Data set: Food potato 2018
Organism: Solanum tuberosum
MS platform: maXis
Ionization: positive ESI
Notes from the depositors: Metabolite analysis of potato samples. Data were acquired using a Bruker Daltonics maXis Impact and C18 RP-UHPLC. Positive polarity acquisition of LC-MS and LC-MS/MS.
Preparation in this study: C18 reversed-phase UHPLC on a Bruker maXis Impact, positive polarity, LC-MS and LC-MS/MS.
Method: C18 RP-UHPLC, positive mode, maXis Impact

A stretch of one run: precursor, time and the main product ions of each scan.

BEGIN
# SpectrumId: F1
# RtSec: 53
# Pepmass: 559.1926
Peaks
188.0704[1.00] 205.0970[0.29] 189.0738[0.13] 146.0597[0.11] 206.1002[0.03]
159.0914[0.03]
END

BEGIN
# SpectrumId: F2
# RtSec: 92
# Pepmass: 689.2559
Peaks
217.0970[1.00] 144.0802[0.91] 218.0995[0.16] 145.0833[0.14] 307.0812[0.12]
308.0839[0.08] 147.0430[0.06]
END

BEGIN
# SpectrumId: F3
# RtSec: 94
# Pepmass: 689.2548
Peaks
217.0962[1.00] 144.0805[0.97] 218.0998[0.19] 145.0831[0.14] 307.0822[0.13]
308.0886[0.10] 147.0434[0.06] 171.0895[0.06] 167.0313[0.04] 531.3107[0.04]
END

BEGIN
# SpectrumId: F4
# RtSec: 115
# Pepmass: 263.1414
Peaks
177.0539[1.00] 145.0276[0.97] 123.0438[0.39] 149.0589[0.28] 117.0331[0.25]
222.1123[0.11] 178.0578[0.10] 170.0596[0.06] 112.1113[0.04] 146.0314[0.04]
124.0467[0.03]
END

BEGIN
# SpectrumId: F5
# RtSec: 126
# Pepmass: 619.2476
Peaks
265.1538[1.00] 540.0034[0.96] 163.0383[0.50] 477.9871[0.37] 166.0854[0.35]
558.0139[0.34] 475.9904[0.21] 266.1575[0.20] 529.3013[0.18] 455.9851[0.17]
393.9677[0.16] 415.9705[0.14] 72.0813[0.12] 413.9741[0.11] 367.2690[0.11]
541.0067[0.10] 331.9508[0.09] 293.1838[0.09] 351.9597[0.08] 530.3038[0.07]
457.9828[0.05] 353.9516[0.05] 222.1116[0.04] 290.9274[0.04] 120.0791[0.04]
164.0402[0.04] 333.9487[0.04] 395.9609[0.04]
END

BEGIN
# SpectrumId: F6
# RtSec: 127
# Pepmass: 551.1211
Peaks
163.0382[1.00] 411.0587[0.19] 429.0681[0.16] 164.0410[0.09] 135.0432[0.08]
273.0271[0.07] 145.0274[0.07] 393.0483[0.06] 387.0585[0.05] 405.0681[0.04]
430.0678[0.04] 231.0169[0.04] 412.0620[0.03] 255.0184[0.03]
END

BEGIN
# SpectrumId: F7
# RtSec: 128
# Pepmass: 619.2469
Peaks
540.0038[1.00] 163.0381[0.37] 477.9875[0.35] 558.0139[0.33] 475.9911[0.18]
393.9672[0.18] 455.9852[0.16] 413.9744[0.13] 265.1537[0.13] 415.9694[0.12]
529.3012[0.11] 367.2683[0.09] 331.9533[0.08] 541.0062[0.08] 351.9593[0.08]
166.0847[0.06] 457.9803[0.06] 293.1847[0.06] 530.3028[0.06] 289.9429[0.06]
373.9642[0.05] 222.1127[0.04] 266.1593[0.04] 329.9582[0.04] 333.9476[0.04]
353.9530[0.04] 416.9566[0.03]
END

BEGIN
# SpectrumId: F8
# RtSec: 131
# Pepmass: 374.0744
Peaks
163.0381[1.00] 145.0264[0.16] 135.0429[0.11] 164.0401[0.11] 273.0274[0.11]
117.0327[0.07] 237.0060[0.07] 255.0167[0.05] 129.1022[0.05] 136.0465[0.04]
218.9953[0.04] 249.0277[0.03] 143.0012[0.03] 84.0806[0.03] 124.9897[0.03]
END

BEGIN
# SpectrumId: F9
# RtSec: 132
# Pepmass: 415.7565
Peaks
136.0609[1.00] 162.0402[0.58] 281.0976[0.32] 137.0644[0.09] 84.0798[0.07]
163.0370[0.06] 129.1004[0.05] 175.1178[0.05] 86.0979[0.04] 120.0663[0.04]
330.1658[0.03] 282.0907[0.03]
END

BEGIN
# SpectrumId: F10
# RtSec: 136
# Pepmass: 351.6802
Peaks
163.0377[1.00] 135.0432[0.18] 145.0273[0.15] 136.0748[0.10] 117.0332[0.05]
156.0754[0.05] 110.0706[0.04] 164.0424[0.03]
END

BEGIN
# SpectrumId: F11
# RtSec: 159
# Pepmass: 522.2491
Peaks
120.0787[1.00] 165.0998[0.58] 276.1302[0.30] 229.1149[0.16] 129.0995[0.15]
220.0938[0.11] 259.1048[0.10] 118.0833[0.10] 242.0776[0.10] 136.0754[0.09]
357.1731[0.09] 241.0785[0.09] 147.0745[0.08] 183.1113[0.08] 121.0816[0.07]
186.0870[0.07] 131.0456[0.07] 277.1357[0.06] 130.0473[0.06] 291.1663[0.06]
166.1028[0.06] 212.1004[0.05] 195.0739[0.05] 101.0686[0.05] 163.0379[0.05]
230.1111[0.05] 405.1768[0.05] 248.1373[0.05]
END

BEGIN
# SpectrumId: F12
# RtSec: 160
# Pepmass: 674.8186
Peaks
136.0733[1.00] 278.1094[0.39] 233.0889[0.28] 480.1654[0.24] 354.2082[0.22]
371.2351[0.19] 317.1049[0.17] 463.1409[0.16] 250.1164[0.14] 261.0838[0.13]
202.0790[0.13] 175.1164[0.12] 147.0414[0.11] 674.8173[0.10] 365.1397[0.09]
137.0769[0.09] 529.3002[0.09] 616.3316[0.08] 279.1124[0.08] 551.2404[0.07]
462.1547[0.07] 357.1961[0.07] 299.0951[0.06] 481.1678[0.06] 320.1192[0.06]
666.3127[0.06] 579.2331[0.06] 665.8139[0.06]
END

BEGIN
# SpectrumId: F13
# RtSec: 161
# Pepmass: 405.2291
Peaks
159.1106[1.00] 219.1308[0.30] 173.1256[0.27] 132.1002[0.21] 187.1051[0.19]
114.0893[0.09] 86.0955[0.08] 160.1141[0.07] 129.0999[0.07] 201.1212[0.05]
120.0788[0.05] 72.0804[0.04]
END

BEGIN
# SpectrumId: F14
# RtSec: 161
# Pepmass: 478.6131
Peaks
223.1131[1.00] 222.1092[0.98] 476.2594[0.87] 224.1149[0.41] 475.2575[0.35]
123.0420[0.21] 165.0517[0.17] 237.1294[0.11] 166.0555[0.11] 110.0696[0.10]
124.0458[0.09] 129.1005[0.08] 236.1242[0.08] 294.1850[0.06] 458.2335[0.06]
459.2322[0.05] 238.1293[0.04] 136.0742[0.04] 167.0567[0.04] 187.1408[0.04]
295.1872[0.04] 120.0794[0.03] 293.1802[0.03] 457.2451[0.03]
END

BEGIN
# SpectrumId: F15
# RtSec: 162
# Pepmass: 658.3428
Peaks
200.1358[1.00] 228.1319[0.68] 147.0735[0.48] 285.1519[0.46] 260.1569[0.36]
407.2576[0.34] 129.0997[0.30] 512.2750[0.29] 658.3422[0.25] 399.1947[0.25]
172.0684[0.19] 409.1801[0.19] 240.1311[0.15] 414.1913[0.14] 431.2168[0.14]
411.1591[0.14] 382.1666[0.13] 86.0953[0.13] 201.1394[0.13] 294.1761[0.11]
408.2643[0.11] 268.1277[0.11] 183.1085[0.11] 400.1918[0.10] 354.1726[0.10]
229.1324[0.09] 317.0569[0.09] 147.0434[0.09]
END

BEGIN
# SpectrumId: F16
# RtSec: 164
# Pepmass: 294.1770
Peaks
84.0798[1.00] 120.0788[0.32] 129.0998[0.26] 127.0740[0.21] 136.0735[0.21]
147.0432[0.15] 81.0689[0.14] 110.0694[0.13] 86.0947[0.11] 277.1471[0.10]
147.1098[0.09] 130.0827[0.07] 128.0741[0.07] 145.0838[0.06] 186.1246[0.06]
119.0473[0.06] 85.0817[0.05] 227.1125[0.05] 211.1147[0.05] 91.0513[0.05]
112.0800[0.05] 121.0838[0.05]
END

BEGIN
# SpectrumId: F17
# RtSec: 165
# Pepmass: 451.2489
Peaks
136.0734[1.00] 235.1405[0.32] 249.1561[0.11] 137.0764[0.10] 86.0955[0.09]
189.1211[0.08] 263.1341[0.07] 120.0787[0.04] 72.0803[0.04] 129.1000[0.04]
236.1438[0.04] 277.1497[0.03]
END

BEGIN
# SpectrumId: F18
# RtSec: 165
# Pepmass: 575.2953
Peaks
300.1510[1.00] 157.1311[0.60] 201.1201[0.55] 185.1256[0.44] 229.1151[0.28]
301.1542[0.16] 163.0685[0.14] 86.0950[0.13] 385.2388[0.11] 316.1452[0.08]
202.1234[0.07] 413.2354[0.06] 186.1295[0.05] 158.1341[0.05] 276.1507[0.05]
230.1171[0.04] 500.2660[0.03]
END

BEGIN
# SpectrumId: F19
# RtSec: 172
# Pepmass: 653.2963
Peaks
201.1202[1.00] 136.0731[0.97] 556.3110[0.39] 385.2500[0.37] 229.1140[0.28]
183.1095[0.27] 368.2230[0.25] 147.0413[0.21] 175.1162[0.21] 279.0937[0.14]
557.3147[0.14] 293.0970[0.13] 386.2521[0.12] 202.1230[0.11] 244.0881[0.11]
129.0995[0.10] 251.0975[0.09] 137.0770[0.09] 211.1034[0.08] 271.1706[0.07]
539.2397[0.07] 102.0528[0.07] 147.0728[0.07] 183.1442[0.07] 156.0999[0.07]
499.2913[0.07] 539.7426[0.06] 211.1388[0.06]
END

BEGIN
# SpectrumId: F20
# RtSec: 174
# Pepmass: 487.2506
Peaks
147.0412[1.00] 293.0974[0.29] 173.1258[0.26] 156.0734[0.13] 129.1001[0.11]
136.0730[0.11] 110.0695[0.08] 148.0446[0.08] 201.1199[0.06] 200.1002[0.05]
213.0854[0.04] 269.1553[0.04] 120.0795[0.04] 294.0984[0.04] 101.0695[0.04]
86.0953[0.04] 290.1584[0.04] 72.0796[0.03] 271.1341[0.03] 340.1933[0.03]
END

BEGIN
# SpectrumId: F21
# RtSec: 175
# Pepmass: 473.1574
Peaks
147.0411[1.00] 293.0967[0.25] 148.0443[0.11] 294.0992[0.04]
END

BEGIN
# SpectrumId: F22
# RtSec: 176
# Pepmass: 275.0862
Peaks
147.0403[1.00] 119.0473[0.41] 107.0468[0.39] 173.0564[0.26] 169.0448[0.20]
83.0484[0.18] 120.0771[0.18] 123.0417[0.15] 187.0697[0.11] 151.0360[0.09]
185.0074[0.08] 129.1007[0.07] 130.9982[0.07] 148.0432[0.07] 110.0694[0.07]
91.0529[0.07] 112.0860[0.07] 98.9728[0.06] 131.0492[0.06] 259.1493[0.06]
141.0665[0.06] 145.0633[0.05] 144.0549[0.05] 185.0942[0.05] 84.0803[0.05]
121.0287[0.04] 124.9879[0.04] 130.0631[0.04]
END

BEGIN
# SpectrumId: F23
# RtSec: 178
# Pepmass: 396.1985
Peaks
136.0726[1.00] 237.1293[0.17] 183.1453[0.13] 254.1552[0.11] 137.0763[0.10]
120.0775[0.09] 129.0996[0.09] 185.1001[0.09] 193.0932[0.08] 342.2071[0.07]
70.0647[0.07] 385.2492[0.06] 225.1670[0.06] 119.0457[0.06] 86.0943[0.05]
115.0848[0.05] 359.2329[0.05] 211.1414[0.05] 113.0688[0.04] 145.0579[0.04]
222.0171[0.04] 110.0698[0.04] 212.1367[0.04] 91.0523[0.04] 84.0796[0.04]
127.0464[0.03] 112.0859[0.03] 272.1674[0.03]
END

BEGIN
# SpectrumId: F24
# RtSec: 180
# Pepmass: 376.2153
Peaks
120.0779[1.00] 116.0682[0.24] 233.1597[0.20] 86.0946[0.16] 129.0991[0.10]
188.0667[0.10] 110.0697[0.07] 121.0820[0.07] 70.0644[0.06] 136.0702[0.04]
146.0560[0.04] 84.0793[0.04]
END

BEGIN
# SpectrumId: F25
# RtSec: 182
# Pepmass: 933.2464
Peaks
317.0588[1.00] 318.0620[0.17] 771.1972[0.17] 479.1084[0.15] 933.2466[0.08]
772.2007[0.07] 480.1112[0.04]
END

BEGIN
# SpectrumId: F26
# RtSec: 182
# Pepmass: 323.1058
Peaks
177.0507[1.00] 145.0247[0.82] 117.0306[0.22] 149.0558[0.19] 120.0781[0.09]
178.0545[0.07] 146.0294[0.05] 84.0792[0.05] 129.1012[0.05] 136.0714[0.05]
110.0695[0.04] 134.0330[0.03]
END

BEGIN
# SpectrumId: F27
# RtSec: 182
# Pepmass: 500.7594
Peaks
159.0881[1.00] 177.0508[0.33] 157.1301[0.32] 170.0563[0.23] 400.1887[0.16]
130.0623[0.16] 86.0953[0.15] 160.0908[0.15] 186.0833[0.14] 175.1152[0.14]
132.0769[0.12] 129.0995[0.11] 244.1025[0.10] 323.1059[0.09] 158.0886[0.09]
428.2173[0.08] 371.1960[0.08] 257.1206[0.08] 229.0887[0.08] 227.0760[0.07]
257.1554[0.06] 314.1735[0.06] 270.1169[0.05] 141.0974[0.05] 400.6879[0.05]
300.1592[0.05] 157.0943[0.05] 445.2420[0.05]
END

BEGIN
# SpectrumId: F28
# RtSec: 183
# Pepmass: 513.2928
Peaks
308.1540[1.00] 325.1801[0.98] 266.1440[0.78] 212.0981[0.50] 183.1456[0.48]
195.0723[0.45] 211.1395[0.35] 86.0946[0.30] 220.1404[0.27] 307.1704[0.24]
184.1040[0.23] 125.0678[0.22] 221.1241[0.21] 291.1283[0.20] 309.1564[0.19]
199.1755[0.15] 326.1828[0.15] 129.0993[0.15] 334.2050[0.14] 189.1193[0.14]
399.2505[0.14] 479.2400[0.14] 70.0644[0.12] 267.1465[0.11] 193.1301[0.11]
306.2120[0.10] 263.1342[0.09] 136.0723[0.09]
END

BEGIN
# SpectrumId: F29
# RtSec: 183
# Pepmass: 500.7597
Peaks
177.0506[1.00] 159.0885[0.71] 323.1059[0.31] 157.1295[0.25] 129.0988[0.20]
170.0566[0.19] 86.0944[0.19] 400.1878[0.13] 130.0621[0.12] 186.0834[0.11]
145.0245[0.11] 175.1155[0.11] 120.0788[0.10] 132.0774[0.10] 160.0915[0.09]
129.0623[0.09] 110.0707[0.09] 136.0716[0.09] 303.0437[0.09] 257.1172[0.08]
244.1034[0.08] 371.1961[0.08] 102.0529[0.07] 158.0882[0.07] 300.1610[0.07]
178.0512[0.07] 317.0574[0.06] 240.0920[0.06]
END

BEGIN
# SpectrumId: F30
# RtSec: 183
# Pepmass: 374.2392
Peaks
259.1496[1.00] 129.0995[0.81] 120.0780[0.77] 347.2112[0.56] 86.0945[0.53]
276.1763[0.50] 84.0791[0.42] 112.0842[0.38] 217.1299[0.29] 157.1045[0.28]
304.1694[0.22] 287.1438[0.20] 260.1545[0.17] 70.0642[0.14] 140.0795[0.12]
294.6977[0.11] 245.1228[0.11] 200.1345[0.11] 136.0733[0.10] 348.2159[0.10]
233.1619[0.10] 173.1261[0.09] 305.1735[0.09] 330.1853[0.09] 115.0832[0.09]
116.0672[0.09] 244.1348[0.09] 110.0695[0.08]
END

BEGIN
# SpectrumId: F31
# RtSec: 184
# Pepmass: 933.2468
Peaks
317.0589[1.00] 318.0620[0.17] 771.1968[0.16] 479.1083[0.15] 933.2446[0.08]
772.2000[0.07] 321.0535[0.05] 147.0406[0.04] 480.1115[0.04] 293.0960[0.04]
END

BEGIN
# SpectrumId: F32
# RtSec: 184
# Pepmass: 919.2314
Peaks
303.0435[1.00] 465.0929[0.17] 304.0468[0.16] 757.1811[0.15] 919.2302[0.09]
758.1849[0.06] 466.0965[0.04]
END

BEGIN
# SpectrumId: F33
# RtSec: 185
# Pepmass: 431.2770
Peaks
173.1246[1.00] 183.1092[0.48] 201.1189[0.38] 231.1648[0.21] 72.0798[0.18]
129.0990[0.18] 128.1033[0.15] 136.0732[0.14] 120.0782[0.10] 282.1752[0.10]
174.1263[0.09] 155.1148[0.08] 86.0948[0.08] 84.0791[0.07] 202.1196[0.06]
132.0998[0.05] 237.1287[0.05] 110.0678[0.05] 184.1118[0.05] 138.0879[0.04]
254.1557[0.04] 254.1806[0.03] 101.0693[0.03] 186.0834[0.03] 177.0513[0.03]
END

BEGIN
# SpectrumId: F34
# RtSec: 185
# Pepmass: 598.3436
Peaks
186.1198[1.00] 129.0995[0.92] 598.3431[0.86] 523.3130[0.39] 495.3186[0.15]
197.1240[0.15] 505.3025[0.14] 410.2315[0.13] 524.3148[0.12] 187.1225[0.09]
84.0789[0.08] 130.1026[0.07] 317.2114[0.07] 392.2219[0.06] 374.2319[0.06]
299.2011[0.06] 506.3048[0.05] 136.0721[0.05] 225.1181[0.04] 411.2350[0.04]
496.3251[0.04] 281.1914[0.04] 197.1612[0.04] 86.0946[0.04] 120.0791[0.03]
169.0925[0.03]
END

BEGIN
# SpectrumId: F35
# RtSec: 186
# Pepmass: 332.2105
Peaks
86.0948[1.00] 173.1244[0.82] 132.0988[0.80] 219.1299[0.65] 201.1194[0.17]
120.0776[0.15] 129.0984[0.13] 137.0232[0.09] 155.1162[0.09] 110.0695[0.07]
136.0724[0.07] 174.1276[0.07] 84.0781[0.07] 222.1092[0.06] 87.0963[0.06]
128.1021[0.06] 220.1346[0.05] 183.1139[0.05] 123.0399[0.05] 287.1465[0.05]
125.1053[0.04] 119.0451[0.04] 110.0955[0.04] 166.0824[0.04] 133.1025[0.04]
177.0957[0.04] 255.0541[0.03]
END

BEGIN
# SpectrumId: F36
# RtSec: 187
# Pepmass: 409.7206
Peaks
136.0724[1.00] 86.0946[0.97] 199.1763[0.65] 120.0776[0.28] 182.0778[0.19]
129.0988[0.18] 276.1279[0.16] 237.1283[0.15] 295.1590[0.15] 159.0878[0.15]
144.0733[0.12] 165.0511[0.12] 254.1563[0.12] 110.0692[0.12] 166.0822[0.10]
200.1799[0.10] 137.0739[0.10] 385.2488[0.10] 130.0470[0.10] 200.1359[0.09]
233.0856[0.09] 131.1174[0.08] 278.1077[0.08] 185.0984[0.07] 227.1706[0.07]
147.0743[0.07] 231.1077[0.07] 110.0215[0.07]
END

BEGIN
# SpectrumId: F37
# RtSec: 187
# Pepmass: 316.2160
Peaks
86.0950[1.00] 188.0664[0.78] 132.0994[0.54] 159.0876[0.44] 157.1292[0.42]
120.0777[0.38] 146.0559[0.27] 136.0732[0.22] 203.1339[0.20] 144.0769[0.19]
129.0969[0.17] 170.0571[0.14] 185.1233[0.13] 110.0689[0.12] 130.0631[0.12]
132.0770[0.12] 130.0863[0.09] 84.0768[0.08] 91.0518[0.08] 103.0516[0.08]
160.0891[0.07] 156.0738[0.07] 197.0949[0.07] 147.0580[0.07] 133.1017[0.06]
112.0850[0.06] 87.0988[0.05] 168.0907[0.05]
END

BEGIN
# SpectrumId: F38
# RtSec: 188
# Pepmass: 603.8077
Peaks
186.1190[1.00] 214.1138[0.90] 603.8076[0.83] 129.0991[0.73] 147.1090[0.56]
120.0781[0.51] 102.0523[0.49] 130.0836[0.34] 243.0915[0.29] 260.1909[0.28]
327.1970[0.26] 240.0922[0.26] 86.0948[0.23] 84.0789[0.23] 240.1281[0.21]
114.0525[0.20] 129.0623[0.19] 233.1583[0.19] 407.2560[0.17] 280.1227[0.17]
101.0686[0.17] 147.0732[0.17] 258.1010[0.16] 84.0424[0.15] 478.2906[0.15]
136.0721[0.15] 260.1180[0.15] 430.2204[0.14]
END

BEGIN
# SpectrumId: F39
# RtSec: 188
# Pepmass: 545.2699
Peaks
129.0991[1.00] 159.0878[0.76] 298.1472[0.58] 215.0982[0.56] 315.1742[0.53]
187.1031[0.46] 245.0704[0.45] 360.2168[0.36] 328.1062[0.34] 427.1711[0.30]
346.1172[0.26] 72.0791[0.26] 170.0550[0.26] 136.0729[0.26] 414.2371[0.25]
217.0765[0.23] 169.0918[0.18] 173.1258[0.16] 133.0557[0.16] 213.0821[0.15]
445.1810[0.14] 120.0771[0.13] 344.1373[0.13] 84.0796[0.12] 147.0397[0.12]
299.1530[0.11] 312.1487[0.11] 317.0589[0.11]
END

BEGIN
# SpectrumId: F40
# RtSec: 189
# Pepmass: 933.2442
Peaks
317.0582[1.00] 318.0615[0.18] 479.1073[0.18] 771.1949[0.18] 933.2441[0.12]
772.1985[0.08] 480.1105[0.04]
END

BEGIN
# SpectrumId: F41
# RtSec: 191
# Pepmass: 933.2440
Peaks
317.0581[1.00] 318.0612[0.20] 479.1071[0.19] 771.1951[0.18] 933.2436[0.12]
772.1984[0.08] 480.1107[0.05] 319.0632[0.03]
END

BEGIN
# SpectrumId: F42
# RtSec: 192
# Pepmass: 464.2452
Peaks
317.0580[1.00] 147.0411[0.34] 318.0606[0.12] 136.0716[0.08] 120.0773[0.07]
129.0984[0.06] 143.1153[0.05] 156.0723[0.05] 302.0338[0.04] 119.0452[0.04]
110.0690[0.03] 84.0789[0.03]
END

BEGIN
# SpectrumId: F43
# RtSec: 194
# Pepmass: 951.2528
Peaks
335.0679[1.00] 293.0947[0.67] 147.0400[0.65] 209.0391[0.55] 317.0576[0.34]
167.0294[0.32] 336.0711[0.18] 294.0980[0.11] 275.0840[0.08] 479.1071[0.07]
148.0434[0.06] 210.0418[0.06] 318.0612[0.06] 359.0666[0.04] 771.1942[0.04]
377.0770[0.03] 213.0853[0.03]
END

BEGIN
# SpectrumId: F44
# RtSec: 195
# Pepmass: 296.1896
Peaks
120.0777[1.00] 129.0986[0.48] 84.0788[0.15] 103.0512[0.14] 121.0806[0.06]
200.1362[0.05] 86.0935[0.04] 130.1000[0.03]
END

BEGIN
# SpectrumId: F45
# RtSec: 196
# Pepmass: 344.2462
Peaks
185.1600[1.00] 86.0946[0.60] 72.0795[0.21] 231.1636[0.16] 213.1543[0.11]
132.0987[0.07] 186.1626[0.06] 87.0978[0.04]
END

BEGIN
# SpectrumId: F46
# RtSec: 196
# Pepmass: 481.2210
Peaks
201.1174[1.00] 166.0813[0.49] 120.0774[0.48] 136.0715[0.47] 317.0559[0.38]
129.0983[0.35] 253.1092[0.29] 86.0948[0.24] 156.0990[0.16] 207.1064[0.15]
110.0671[0.14] 141.0995[0.10] 202.1219[0.10] 84.0782[0.10] 177.0482[0.09]
229.1092[0.09] 249.1521[0.06] 233.1615[0.06] 159.0875[0.06] 254.1112[0.06]
147.0403[0.06] 147.0765[0.06] 235.0990[0.05] 167.0818[0.05] 183.1095[0.05]
318.0597[0.05] 181.0946[0.05] 131.0458[0.05]
END

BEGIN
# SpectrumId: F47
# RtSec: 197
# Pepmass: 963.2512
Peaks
317.0574[1.00] 479.1066[0.18] 318.0609[0.16] 801.2027[0.15] 963.2521[0.10]
147.0402[0.07] 802.2050[0.06] 293.0945[0.06] 480.1104[0.05]
END

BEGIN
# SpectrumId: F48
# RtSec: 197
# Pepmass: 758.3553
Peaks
147.0401[1.00] 303.0409[0.83] 227.0967[0.61] 758.3549[0.54] 293.0924[0.48]
343.1541[0.37] 129.0984[0.37] 317.0578[0.27] 199.1008[0.25] 701.8160[0.25]
326.1645[0.22] 249.0338[0.22] 702.3192[0.20] 340.1767[0.19] 136.0715[0.19]
556.3019[0.19] 86.0946[0.18] 211.1385[0.16] 120.0778[0.16] 385.2423[0.14]
175.1159[0.11] 228.1006[0.11] 439.2453[0.11] 183.1429[0.10] 344.1547[0.10]
229.1125[0.10] 368.2183[0.09] 702.8087[0.09]
END

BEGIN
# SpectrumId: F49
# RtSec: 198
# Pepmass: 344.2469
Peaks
86.0947[1.00] 185.1606[0.74] 72.0796[0.31] 231.1651[0.13] 132.0985[0.08]
213.1550[0.08] 186.1632[0.07] 87.0982[0.05] 120.0772[0.04]
END

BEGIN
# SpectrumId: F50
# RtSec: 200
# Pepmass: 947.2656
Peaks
331.0755[1.00] 332.0789[0.18] 493.1257[0.16] 785.2155[0.16] 947.2657[0.10]
786.2192[0.07] 494.1291[0.04]
END

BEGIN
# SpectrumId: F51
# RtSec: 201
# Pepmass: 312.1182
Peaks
145.0257[1.00] 177.0517[0.98] 117.0316[0.24] 149.0570[0.21] 178.0549[0.09]
146.0292[0.08] 134.0343[0.03] 89.0374[0.03]
END
